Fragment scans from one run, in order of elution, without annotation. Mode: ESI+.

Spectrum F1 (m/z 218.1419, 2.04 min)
82.0144 76; 101.9150 80; 109.0959 26; 111.0944 46; 119.0851 51; 132.1089 80; 143.0721 60; 145.0884 59; 155.1036 61; 160.9907 57; 171.0471 37; 182.1245 57; 183.1017 100; 184.0608 13; 194.9642 97; 199.9871 9; 200.0941 69; 201.1156 80; 209.0633 74; 211.0420 81

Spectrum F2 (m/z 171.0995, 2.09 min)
111.0062 16; 119.9771 27; 123.0817 24; 124.9701 28; 136.0287 35; 136.8959 35; 141.0628 31; 146.9739 37; 169.0460 38; 171.0969 100

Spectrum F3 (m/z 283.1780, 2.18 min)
98.9770 63; 101.0370 82; 125.0702 72; 128.8985 55; 133.0840 98; 142.0359 58; 156.0716 100; 177.1019 58; 177.1310 82; 195.1224 63; 197.1487 61; 202.0411 69; 217.0662 64; 221.2233 61; 223.1000 84; 241.1083 76; 243.2250 61; 248.0741 81; 251.8026 63; 253.0769 64; 263.0387 61; 265.1442 63

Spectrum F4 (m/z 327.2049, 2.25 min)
103.0534 44; 112.0739 45; 120.0795 81; 131.0722 47; 133.0862 100; 139.0464 58; 145.0857 42; 185.1638 55; 195.1250 50; 199.1320 48; 200.1022 42; 206.9990 54; 213.1663 45; 221.1351 49; 225.0553 39; 239.0667 43; 240.9382 40; 252.8204 50; 269.0732 45; 285.2778 56; 320.1391 40; 325.1563 43

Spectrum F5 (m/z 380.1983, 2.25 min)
107.0474 66; 112.0297 100; 152.0794 66; 167.0824 87; 175.1183 65; 186.0748 79; 225.0941 65; 235.0956 65; 241.0882 79; 250.0943 73; 270.1680 76; 277.0681 66; 289.0582 66; 297.1469 89; 307.1409 95; 318.2297 69; 357.6794 68; 373.6742 76; 377.1911 77; 378.1344 76; 378.2083 79; 378.2741 66

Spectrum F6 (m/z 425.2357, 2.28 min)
115.0795 27; 129.1065 31; 136.0728 30; 166.0861 28; 179.0727 30; 211.1134 27; 225.1122 29; 229.1215 26; 239.1192 29; 240.1328 26; 259.0867 30; 274.0751 27; 337.1824 26; 338.1954 27; 347.1626 31; 375.1379 29; 401.7083 40; 406.1722 28; 408.8395 34; 423.2238 100; 423.6927 30; 425.2299 35

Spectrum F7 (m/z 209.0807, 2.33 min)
99.0443 20; 105.0329 24; 135.0439 22; 137.0845 8; 142.0929 30; 144.1237 6; 144.8678 21; 147.0390 27; 179.0331 20; 179.0647 15; 188.0649 33; 191.0681 26; 194.0552 22; 195.0585 30; 195.1252 26; 197.1236 16; 209.0804 100

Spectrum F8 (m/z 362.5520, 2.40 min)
104.0499 90; 122.0790 78; 129.1042 79; 143.1203 83; 162.0807 81; 164.0759 76; 172.1079 76; 173.0492 78; 187.1107 100; 209.0832 78; 215.1411 74; 218.0525 85; 227.1232 69; 243.1957 69; 263.1646 85; 306.0642 78; 321.1727 69; 328.0826 69; 335.1497 85; 338.6969 90; 350.2210 91; 360.1095 69

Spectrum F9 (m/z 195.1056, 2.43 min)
80.8917 5; 97.0618 40; 133.0852 51; 136.9867 46; 151.0945 47; 162.0505 20; 163.0629 41; 164.9874 55; 177.0120 48; 178.9955 61; 185.0990 60; 193.0835 100

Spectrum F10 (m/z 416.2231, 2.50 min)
120.0806 79; 134.0396 69; 184.0986 72; 185.1885 81; 221.0963 82; 247.1287 81; 252.1423 88; 253.0760 93; 269.1195 82; 278.1231 71; 303.1781 72; 308.1853 71; 350.6723 75; 384.4702 81; 386.2008 78; 390.9164 100; 399.2513 72; 413.1615 75; 413.2126 78; 413.4650 71; 413.7119 93; 413.7220 91

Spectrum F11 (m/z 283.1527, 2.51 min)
113.0941 14; 125.0548 12; 125.0926 12; 149.1633 13; 165.0770 15; 174.1114 13; 188.9614 13; 191.0243 14; 193.1317 14; 213.1086 14; 225.2319 14; 227.0695 14; 233.1194 13; 243.2338 18; 247.1474 12; 251.0897 14; 263.0971 13; 265.1121 14; 265.1423 19; 281.1017 13; 281.1427 28; 283.1536 100

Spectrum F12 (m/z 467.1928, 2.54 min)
130.9995 9; 143.0864 10; 169.0073 8; 181.0437 8; 189.2186 8; 199.1071 9; 249.1602 9; 267.1587 9; 271.1049 8; 272.1512 8; 287.0927 8; 339.0087 9; 343.1399 9; 375.1884 9; 407.1317 8; 421.9661 8; 423.2303 15; 435.2786 8; 441.2240 9; 460.7407 8; 464.4734 9; 467.1917 100

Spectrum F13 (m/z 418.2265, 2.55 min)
177.9294 35; 200.1222 31; 201.1258 33; 257.0535 31; 259.1350 33; 288.1053 33; 290.1662 33; 309.1398 34; 325.1839 33; 327.2131 33; 356.1009 65; 376.1643 32; 387.1596 33; 408.7074 33; 408.9609 35; 412.8889 100; 413.2163 38; 413.4649 40; 413.7078 34; 413.9790 47; 415.2585 60; 418.2214 49

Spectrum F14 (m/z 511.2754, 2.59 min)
103.0354 15; 185.1343 16; 193.0846 15; 265.1408 17; 283.1516 27; 309.1328 25; 315.1226 21; 318.1521 18; 325.0977 18; 349.1570 15; 378.6969 17; 391.2154 19; 419.5004 16; 431.4628 21; 450.1523 16; 500.4622 16; 500.7339 19; 508.2571 18; 508.7723 17; 508.9529 15; 509.2627 15; 511.2724 100

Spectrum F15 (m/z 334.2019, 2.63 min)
100.0531 26; 116.0294 31; 137.0611 27; 147.0738 34; 160.1336 100; 161.1349 27; 162.0605 27; 162.0984 25; 168.0305 30; 169.0821 32; 173.1363 27; 175.0686 76; 215.1264 58; 217.1391 33; 229.1538 49; 242.1570 28; 247.1676 75; 248.1681 35; 265.1830 34; 270.1452 25; 315.1697 32; 316.1818 84

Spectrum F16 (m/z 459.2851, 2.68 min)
129.1019 43; 133.0832 77; 136.0773 47; 140.9941 38; 147.0679 40; 177.1162 100; 213.0501 44; 221.1364 68; 262.1130 36; 265.1651 43; 322.1507 39; 328.6776 40; 364.1676 47; 387.1434 40; 395.8261 40; 404.1889 43; 432.2190 40; 438.5061 40; 439.5152 47; 443.2155 45; 457.2256 42; 457.2693 38

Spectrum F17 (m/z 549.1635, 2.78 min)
115.0858 39; 120.0773 66; 155.0836 38; 161.0814 40; 169.1106 41; 170.9818 35; 172.0844 40; 207.0649 40; 286.1186 38; 295.1742 42; 298.0705 39; 321.6972 40; 406.1158 38; 463.2553 39; 494.6769 50; 507.2966 49; 514.0699 46; 518.5060 38; 527.7693 42; 544.2321 40; 545.6630 37; 549.1616 100

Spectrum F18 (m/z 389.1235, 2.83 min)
121.0237 26; 131.0473 35; 131.0838 33; 159.0947 31; 161.0563 30; 178.0887 31; 224.1100 28; 227.1594 36; 244.9059 26; 249.0689 31; 265.0957 26; 275.0811 36; 308.1012 35; 310.7093 31; 321.9474 41; 341.1483 33; 352.9380 38; 353.1997 31; 369.2750 40; 370.1513 35; 374.1865 29; 389.1190 100

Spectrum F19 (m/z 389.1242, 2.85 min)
119.0470 35; 121.0389 35; 132.0996 35; 135.0554 31; 232.0961 31; 235.9628 28; 241.2195 30; 251.0704 41; 253.1370 33; 263.1742 40; 276.0058 31; 329.1324 34; 340.1342 36; 342.1007 35; 351.1378 30; 365.2318 32; 369.0796 29; 370.0514 35; 381.6688 38; 385.1996 40; 387.1472 100; 389.1202 42

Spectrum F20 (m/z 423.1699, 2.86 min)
101.0209 27; 121.0630 33; 129.1071 34; 161.0587 26; 163.0780 29; 181.0863 28; 214.1205 32; 237.0953 26; 244.1214 28; 249.1315 30; 297.1093 33; 328.1871 29; 329.1216 27; 354.2063 27; 356.1680 33; 365.1658 28; 366.1909 28; 394.0384 35; 397.4909 40; 403.6769 30; 405.1919 47; 423.1643 100

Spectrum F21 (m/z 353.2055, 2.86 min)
103.0353 76; 120.0842 78; 129.0974 69; 169.1209 69; 191.0653 74; 195.0445 86; 203.9863 95; 207.0993 88; 238.0831 83; 269.0505 84; 276.1513 69; 281.1546 79; 291.1269 83; 292.1184 78; 297.1367 81; 301.1741 71; 302.0801 100; 309.1393 69; 309.1883 91; 331.1031 90; 351.1779 97; 351.2914 69

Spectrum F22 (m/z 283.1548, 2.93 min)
91.0576 55; 123.0403 100; 125.0576 31; 129.0522 33; 155.0638 40; 163.1518 34; 171.1380 43; 202.9955 39; 209.0630 41; 221.0605 33; 223.1001 38; 243.0529 37; 243.2297 32; 257.2511 40; 261.2245 33; 263.2485 35; 265.1519 41; 265.2544 32; 267.1344 35; 267.1735 44; 268.7307 33; 283.1567 53

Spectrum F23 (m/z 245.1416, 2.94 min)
111.0399 18; 113.1555 16; 118.9136 18; 129.0591 21; 167.1109 18; 171.1018 21; 179.1419 18; 183.1062 23; 185.1397 23; 189.0379 31; 189.0927 21; 194.1203 19; 198.1310 16; 207.0452 19; 211.1272 19; 225.0527 22; 227.1346 21; 229.1405 21; 231.0909 18; 243.1153 17; 243.2332 17; 245.1377 100

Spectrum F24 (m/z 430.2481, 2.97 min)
99.0429 4; 102.0914 6; 115.0357 6; 123.0839 4; 125.0903 5; 132.0791 4; 137.0603 4; 159.0636 12; 189.1062 4; 205.0944 4; 216.1204 25; 217.1241 4; 278.1262 4; 298.1980 9; 299.2058 4; 311.0988 4; 328.2919 4; 385.1296 4; 393.2885 4; 415.1336 4; 422.8289 5; 430.2426 100

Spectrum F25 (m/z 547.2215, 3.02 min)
97.0773 12; 98.9769 10; 106.9197 11; 140.1021 12; 163.0805 12; 181.0487 15; 191.0734 11; 211.1486 10; 213.0819 11; 218.0788 10; 229.1160 9; 243.1520 10; 250.1187 10; 267.1548 17; 327.1673 11; 369.0906 10; 387.1588 10; 399.1907 11; 408.0912 12; 527.5131 11; 542.6821 12; 547.2151 100

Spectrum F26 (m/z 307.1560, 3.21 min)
103.0515 9; 109.1042 7; 115.9759 7; 145.0907 9; 153.0604 7; 155.1068 8; 165.0922 7; 167.0746 10; 177.1205 11; 226.8775 8; 226.9614 9; 247.1003 8; 249.1003 10; 249.1757 6; 264.1697 8; 264.9337 8; 265.1378 8; 268.0951 9; 289.1363 8; 304.8053 11; 305.1306 15; 307.1517 100

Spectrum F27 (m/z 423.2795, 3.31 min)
133.0923 24; 134.0950 19; 144.0773 18; 162.0985 18; 196.0799 32; 197.0482 18; 232.1356 20; 254.1372 30; 298.1745 21; 318.2086 21; 327.1539 21; 329.0744 18; 364.2057 17; 372.1257 18; 406.2480 31; 408.2244 18; 414.7587 55; 415.2650 37; 417.1635 21; 417.2402 100; 417.7343 36; 421.7327 19

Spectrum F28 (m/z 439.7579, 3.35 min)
123.0662 32; 133.0879 42; 177.1109 82; 181.0837 29; 188.1034 88; 221.1410 28; 233.1251 29; 243.1538 29; 254.1400 43; 276.1540 100; 298.1845 32; 305.1770 29; 342.1945 28; 395.2048 32; 428.2548 47; 428.7665 31; 429.2636 50; 430.1982 30; 437.2477 79; 437.7716 40; 438.2542 49; 439.7561 55

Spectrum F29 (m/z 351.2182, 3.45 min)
110.0730 10; 110.1336 12; 117.0393 12; 160.1383 10; 163.9333 12; 166.0885 12; 189.0406 10; 221.1643 10; 235.0773 10; 251.1684 11; 267.0859 16; 281.0047 11; 283.1239 10; 289.1432 11; 292.1562 13; 294.1378 11; 323.6746 12; 329.9745 11; 334.2104 12; 335.0262 10; 349.1686 11; 351.2147 100

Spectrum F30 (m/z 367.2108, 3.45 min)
133.0875 17; 137.0869 16; 157.0529 14; 169.0771 12; 195.0892 12; 221.0281 12; 227.0904 14; 234.1231 12; 248.7926 19; 251.1264 18; 265.1444 16; 291.1467 12; 306.0123 12; 307.0750 14; 311.0778 17; 318.6634 17; 342.7050 14; 350.0984 12; 365.0991 13; 365.1425 19; 365.1855 19; 367.2101 100

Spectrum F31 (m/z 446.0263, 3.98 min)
124.0805 44; 133.0837 76; 155.0962 23; 164.1065 28; 166.0916 26; 177.1120 100; 196.1663 25; 199.1267 74; 219.1136 30; 221.1405 38; 242.1478 25; 259.1635 25; 263.1323 30; 265.1683 26; 266.8223 26; 285.8561 25; 287.1726 30; 328.1042 29; 410.8139 27; 427.2806 24; 439.4861 27; 444.2703 32

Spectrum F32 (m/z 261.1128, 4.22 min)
86.0570 17; 133.1010 15; 168.0664 9; 171.1404 16; 183.0465 14; 199.1291 13; 213.0877 18; 216.1169 11; 243.0992 12; 250.1564 16; 255.2787 9; 258.7404 18; 259.1216 12; 261.1094 100

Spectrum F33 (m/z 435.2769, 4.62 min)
92.0611 16; 170.8465 14; 174.0717 18; 176.2263 14; 177.1099 18; 179.1419 19; 199.1406 18; 209.0717 15; 210.0801 18; 227.0872 14; 305.2257 15; 309.1429 14; 348.2238 18; 355.1547 15; 357.3484 16; 369.6688 16; 377.1566 16; 399.2530 14; 418.2739 14; 419.1128 16; 433.2446 43; 435.2723 100

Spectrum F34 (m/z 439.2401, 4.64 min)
107.0826 46; 116.9252 74; 147.0415 45; 163.0706 47; 169.1237 45; 177.0888 100; 184.0715 57; 189.1118 51; 211.0969 55; 233.1040 49; 251.1148 52; 267.1769 49; 270.0637 46; 283.1272 46; 353.2297 45; 380.9969 48; 403.1817 67; 426.0682 65; 430.2398 49; 436.2830 96; 437.2227 85; 437.2587 97

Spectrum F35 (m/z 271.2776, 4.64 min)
104.9350 60; 109.0987 70; 135.0000 54; 136.9285 54; 142.0787 41; 154.0964 70; 165.1050 46; 182.0949 22; 200.1081 100; 201.0015 71; 202.0893 32; 214.0479 62; 227.1714 70; 229.2284 71; 237.0924 79; 240.2333 67; 251.0927 41; 254.0945 78; 256.2595 32; 269.1487 57; 269.2700 92; 269.7237 38

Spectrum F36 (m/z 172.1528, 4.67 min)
114.0878 15; 115.0411 14; 128.1023 13; 129.1087 18; 130.0058 13; 132.0059 10; 133.9337 10; 140.0999 18; 142.1221 12; 143.1029 13; 153.1244 7; 154.8606 18; 155.0242 12; 155.0985 9; 156.1363 18; 157.0927 13; 170.1475 5; 172.1504 100

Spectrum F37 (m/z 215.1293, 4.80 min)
105.0518 75; 106.0621 81; 107.0619 83; 124.0440 85; 126.9962 100; 132.0379 78; 139.1522 73; 141.0864 76; 144.0784 78; 157.0778 76; 158.0196 63; 165.0078 85; 171.0881 63; 174.9921 83; 175.0921 83; 179.1046 90; 183.0899 69; 185.1531 61; 192.1315 78; 198.1141 86; 202.1204 90; 213.1142 98

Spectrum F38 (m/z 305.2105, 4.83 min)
107.0825 16; 189.1143 22; 227.1802 19; 239.0422 19; 244.0997 15; 244.9991 18; 245.0789 18; 259.0546 17; 286.1893 18; 302.2981 18; 303.3094 15; 305.2089 100

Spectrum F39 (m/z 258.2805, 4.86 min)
110.1335 13; 112.9911 10; 113.0220 3; 115.0795 19; 125.0123 18; 145.1194 13; 147.0727 10; 150.9795 16; 169.0873 14; 171.9878 4; 178.0009 14; 197.0760 7; 207.1366 12; 214.1118 17; 220.1205 14; 240.1975 10; 241.1299 14; 254.2624 20; 256.1191 9; 256.1510 14; 258.2775 100

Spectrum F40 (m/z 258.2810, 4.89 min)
119.0786 32; 131.0018 30; 137.0567 29; 141.0913 28; 142.9698 33; 149.0126 12; 153.0483 22; 173.0076 23; 237.0191 34; 237.0957 6; 255.2380 22; 256.1096 31; 256.2661 30; 258.2791 100

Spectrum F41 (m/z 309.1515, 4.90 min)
126.0271 50; 131.0474 41; 137.0649 59; 147.0475 43; 151.1094 42; 162.0709 60; 162.0962 40; 163.0707 41; 175.1134 45; 179.1208 43; 189.0654 40; 218.0744 48; 219.0120 42; 225.0976 50; 249.1571 43; 256.0973 49; 259.1181 42; 289.1931 41; 301.1025 55; 307.1896 45; 307.2204 94; 309.1469 100

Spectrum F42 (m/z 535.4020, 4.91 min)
104.1090 38; 206.0956 35; 225.1125 32; 227.1296 33; 251.1591 36; 259.8180 32; 315.2056 32; 317.1201 33; 317.8187 30; 328.1444 33; 339.1921 30; 367.8845 45; 393.2692 33; 461.2708 32; 462.3101 32; 470.1570 37; 514.3055 37; 515.2739 41; 517.3386 51; 529.3810 36; 533.3078 55; 535.3956 100

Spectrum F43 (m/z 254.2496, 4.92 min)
93.0261 25; 110.9706 19; 113.0962 20; 119.1241 24; 143.1033 22; 149.1316 23; 167.1109 18; 173.1566 29; 185.1532 19; 191.1535 25; 193.9954 20; 201.1652 28; 219.2151 27; 224.0117 30; 224.2382 21; 234.9277 24; 236.1403 19; 237.2303 58; 238.2153 21; 239.1624 22; 239.2393 24; 254.2487 100

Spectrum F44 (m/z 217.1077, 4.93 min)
128.9867 74; 175.1053 31; 194.0952 89; 198.1870 60; 198.8740 23; 207.8879 76; 211.7711 87; 215.1295 100; 215.2522 56

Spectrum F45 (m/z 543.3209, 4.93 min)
124.0775 56; 146.0921 47; 155.0961 59; 177.1047 41; 212.1362 48; 221.1344 41; 254.2476 42; 262.1165 46; 265.1541 42; 273.0876 60; 313.2438 41; 315.2159 42; 326.0923 43; 332.2053 41; 338.2797 41; 367.0982 43; 385.1335 42; 385.2351 42; 435.0999 42; 540.3627 100; 541.3066 64; 541.7886 44

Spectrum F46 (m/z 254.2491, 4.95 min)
95.0817 45; 107.0166 53; 107.0496 45; 118.0621 62; 121.1047 65; 127.1107 41; 133.1013 45; 151.0040 47; 163.0743 46; 185.9665 59; 193.9649 51; 195.0919 55; 197.9013 54; 204.0917 65; 207.0193 50; 215.1996 59; 216.1583 55; 221.1968 53; 224.2373 88; 237.1827 74; 237.2253 100; 252.1281 59

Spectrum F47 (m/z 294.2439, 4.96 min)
95.0856 45; 108.0982 43; 121.0587 52; 121.1003 44; 139.1147 45; 142.1205 85; 160.1297 100; 160.1987 59; 163.9638 48; 167.1443 43; 183.0990 51; 196.1748 49; 225.9102 51; 239.2116 60; 253.1467 47; 271.0883 56; 275.1994 88; 279.1528 47; 279.1993 58; 279.2260 62; 284.1696 69; 294.2431 76

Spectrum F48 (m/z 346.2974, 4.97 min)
83.0776 16; 112.9946 20; 125.9555 20; 138.0020 15; 160.1257 13; 227.2005 79; 228.1968 21; 230.0603 14; 236.2628 16; 241.1766 15; 241.2322 13; 285.2007 16; 288.0208 22; 289.1466 19; 291.2011 17; 295.1233 16; 304.1317 18; 326.2075 15; 327.1823 13; 330.6945 15; 331.7666 20; 346.2970 100

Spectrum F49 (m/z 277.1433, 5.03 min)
76.9508 4; 91.0518 27; 113.8636 17; 136.0751 22; 151.1214 27; 155.0985 20; 159.0194 16; 179.1392 30; 193.0927 28; 219.9346 25; 221.0369 31; 228.9807 25; 233.9677 25; 239.2023 28; 240.1790 24; 253.0611 22; 268.1504 29; 275.1899 10; 277.1404 100

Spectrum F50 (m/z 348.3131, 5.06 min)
85.9224 66; 96.9323 80; 121.0958 59; 139.0559 58; 151.0406 51; 159.0595 47; 241.1237 53; 245.0708 62; 246.0688 55; 269.1746 66; 288.2029 54; 291.1159 61; 309.1534 53; 311.2285 51; 312.1772 54; 314.0190 50; 327.1100 84; 331.2988 54; 340.1232 83; 346.2065 51; 346.2950 100; 348.3112 61

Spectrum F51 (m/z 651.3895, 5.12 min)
219.1710 38; 277.2111 37; 278.9568 41; 291.1638 41; 294.8499 50; 295.1644 41; 349.1348 39; 375.2193 47; 381.8872 44; 422.1175 42; 427.2894 40; 449.2408 40; 507.3065 51; 520.2759 41; 520.9661 52; 537.6831 39; 548.7180 53; 598.6000 62; 648.3668 57; 649.2127 48; 649.3283 60; 649.3806 100

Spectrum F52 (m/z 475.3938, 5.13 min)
90.8753 19; 123.1171 19; 153.0901 20; 170.1035 22; 177.0862 18; 185.1286 21; 221.1466 21; 236.1665 23; 241.2284 23; 257.0854 26; 270.9935 23; 325.1659 18; 332.2380 26; 346.1883 23; 369.3401 24; 391.2469 19; 417.2533 20; 440.2129 18; 441.1111 21; 472.7235 23; 473.3209 19; 475.3882 100

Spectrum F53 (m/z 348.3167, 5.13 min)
118.0686 48; 119.0156 35; 125.0770 41; 145.0524 43; 145.0956 43; 153.0925 35; 156.0817 52; 160.1333 42; 173.0980 50; 207.0949 36; 224.1519 46; 227.0652 73; 235.1963 37; 252.1409 55; 275.1307 42; 298.0744 59; 316.6558 51; 329.2520 41; 329.9457 57; 330.2954 100; 341.2367 38; 346.3158 47

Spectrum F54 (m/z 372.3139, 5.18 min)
95.0913 13; 131.0016 18; 133.0988 13; 145.1121 19; 149.9053 16; 155.1058 15; 183.1301 16; 217.9260 14; 230.1746 13; 253.0704 16; 253.2177 56; 256.9573 15; 269.2691 20; 272.0916 17; 282.2166 14; 292.1557 14; 309.0587 13; 313.2112 51; 317.1938 16; 353.2358 21; 355.6909 19; 372.3087 100

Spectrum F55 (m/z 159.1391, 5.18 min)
103.0777 46; 142.0714 35; 159.1398 100

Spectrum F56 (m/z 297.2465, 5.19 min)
95.0835 20; 125.0951 19; 137.0960 19; 153.0553 22; 155.0835 25; 158.0494 24; 163.0754 22; 178.0087 20; 195.0666 20; 203.1429 18; 221.2261 22; 239.1559 19; 239.2322 26; 245.2296 25; 251.2342 22; 257.2508 21; 259.1665 19; 277.2190 23; 278.2221 23; 280.2604 100; 281.2664 26; 295.1830 27

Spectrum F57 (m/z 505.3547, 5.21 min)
120.0425 49; 120.0883 61; 145.1027 56; 154.0963 49; 197.1237 50; 207.1453 64; 225.1451 56; 234.1261 52; 279.0763 49; 308.2584 63; 309.1500 53; 326.6747 57; 327.1429 57; 330.1516 63; 356.9950 56; 419.9323 53; 462.2197 51; 485.3114 59; 485.7543 52; 502.3202 66; 503.2592 99; 503.3369 100

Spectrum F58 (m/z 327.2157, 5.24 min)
121.1003 69; 125.0948 69; 154.1261 57; 161.0942 75; 175.0896 100; 180.1076 57; 199.0902 67; 225.1541 79; 228.0963 70; 240.1147 79; 249.0659 79; 267.2746 57; 274.2137 73; 275.2000 58; 284.3073 58; 294.2964 64; 308.1572 63; 309.2007 58; 311.1796 60; 311.2112 72; 325.1120 70; 325.2619 66

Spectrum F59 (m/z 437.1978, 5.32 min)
103.9851 5; 186.0833 6; 221.1494 6; 228.1293 7; 234.1292 6; 247.0222 5; 264.8658 5; 277.2275 6; 303.1086 6; 324.1581 6; 333.2217 6; 338.2944 5; 380.1699 6; 383.6625 6; 387.2260 6; 410.3711 6; 429.7776 7; 432.3271 6; 435.1041 7; 435.2104 6; 435.2737 10; 437.1951 100

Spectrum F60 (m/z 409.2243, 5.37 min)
142.1404 14; 171.1173 20; 193.9871 14; 196.0215 20; 215.1441 17; 255.0661 15; 265.1184 15; 271.1473 17; 289.9186 16; 321.2942 34; 323.1770 17; 329.2626 22; 339.2724 17; 351.2835 15; 379.0995 18; 379.1693 15; 387.1750 14; 406.3448 15; 407.1917 34; 407.2423 27; 407.3569 18; 409.2201 100

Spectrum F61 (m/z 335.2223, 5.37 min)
135.0439 38; 148.9372 32; 189.0843 22; 189.1801 21; 227.0674 40; 231.1301 33; 244.9931 26; 245.1956 22; 249.2166 16; 249.3014 42; 266.0915 28; 266.7509 26; 287.1296 29; 297.1918 34; 306.1445 36; 315.1629 39; 319.2213 24; 333.1725 60; 333.2183 32; 333.2503 30; 335.2220 100

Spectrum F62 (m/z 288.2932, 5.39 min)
80.9239 9; 104.1252 10; 139.0068 11; 151.0114 12; 189.0872 12; 230.0302 9; 240.2681 17; 245.1802 12; 251.1338 13; 252.2676 11; 253.2672 8; 259.1446 12; 261.1187 9; 269.2697 13; 270.2780 100; 270.8133 4; 271.2804 26; 272.1972 7; 273.2161 11; 288.2900 38

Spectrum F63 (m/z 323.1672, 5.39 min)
110.9728 31; 121.0610 41; 131.0884 40; 133.0577 36; 145.0644 33; 151.0716 35; 161.0539 66; 176.0812 36; 199.0706 39; 241.0808 33; 263.1119 36; 266.1501 33; 266.2020 34; 269.1488 40; 275.1472 34; 276.2047 39; 279.2228 35; 288.9335 42; 295.1746 47; 306.1482 36; 321.2377 54; 323.1667 100

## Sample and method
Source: Homo sapiens
Acquired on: maXis
Preparation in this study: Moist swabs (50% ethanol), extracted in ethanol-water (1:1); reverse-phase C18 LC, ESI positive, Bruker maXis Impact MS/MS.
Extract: ethanol-water (1:1)
Clinical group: healthy
Method: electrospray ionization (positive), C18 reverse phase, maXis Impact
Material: skin swab
Project: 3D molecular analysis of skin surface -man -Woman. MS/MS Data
